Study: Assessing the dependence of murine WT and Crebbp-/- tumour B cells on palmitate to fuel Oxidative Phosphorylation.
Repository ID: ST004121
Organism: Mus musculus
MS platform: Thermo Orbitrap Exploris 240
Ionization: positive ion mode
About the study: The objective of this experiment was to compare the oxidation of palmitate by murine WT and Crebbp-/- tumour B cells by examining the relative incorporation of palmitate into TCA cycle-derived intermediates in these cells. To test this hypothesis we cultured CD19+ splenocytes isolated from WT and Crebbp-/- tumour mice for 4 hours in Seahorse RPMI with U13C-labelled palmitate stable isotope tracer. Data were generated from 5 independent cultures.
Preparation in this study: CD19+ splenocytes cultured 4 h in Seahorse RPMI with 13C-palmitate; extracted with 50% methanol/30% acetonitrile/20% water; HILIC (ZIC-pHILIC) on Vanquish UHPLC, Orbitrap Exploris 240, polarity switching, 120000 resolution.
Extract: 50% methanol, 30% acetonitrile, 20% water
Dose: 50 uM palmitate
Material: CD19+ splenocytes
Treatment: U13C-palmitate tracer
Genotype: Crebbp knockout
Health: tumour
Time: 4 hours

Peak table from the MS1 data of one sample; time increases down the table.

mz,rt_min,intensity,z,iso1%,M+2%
170.081,2.26,7.7e4,-,-,-
85.076,2.27,9.8e5,-,-,-
98.071,2.27,8.4e5,-,-,-
103.087,2.27,5.9e5,-,-,-
74.060,2.29,5.0e5,-,-,-
101.071,2.29,2.1e5,-,-,-
277.199,2.32,5.1e4,-,-,-
100.078,2.34,5.2e4,-,-,-
237.185,2.37,7.1e4,-,-,-
225.185,2.37,6.4e4,-,-,-
239.201,2.37,5.9e4,-,-,-
230.175,2.37,5.2e4,-,-,-
269.211,2.38,1.3e5,-,-,-
297.242,2.38,9.1e4,-,-,-
195.138,2.38,8.2e4,-,-,-
182.085,2.38,7.2e4,-,-,-
212.104,2.38,5.2e4,-,-,-
243.149,2.40,9.6e4,-,-,-
283.227,2.40,7.9e4,-,-,-
276.196,2.41,3.0e5,-,-,-
100.112,2.41,2.4e5,-,-,-
151.123,2.41,1.6e5,-,-,-
241.180,2.41,1.2e5,-,-,-
225.148,2.41,6.0e4,-,-,-
295.227,2.41,5.8e4,-,-,-
267.232,2.41,5.8e4,-,-,-
253.216,2.41,5.7e4,-,-,-
179.162,2.41,5.6e4,-,-,-
137.107,2.43,4.7e5,1,8,-
104.107,2.43,1.8e5,-,-,-
332.149,2.43,1.3e5,-,-,-
315.123,2.43,1.0e5,-,-,-
255.232,2.43,8.3e4,-,-,-
251.091,2.43,6.6e4,-,-,-
185.117,2.43,6.3e4,-,-,-
468.390,2.44,6.6e4,-,-,-
257.150,2.46,5.8e5,-,-,-
282.279,2.46,1.3e5,-,-,-
438.379,2.46,1.3e5,-,-,-
211.169,2.46,7.4e4,-,-,-
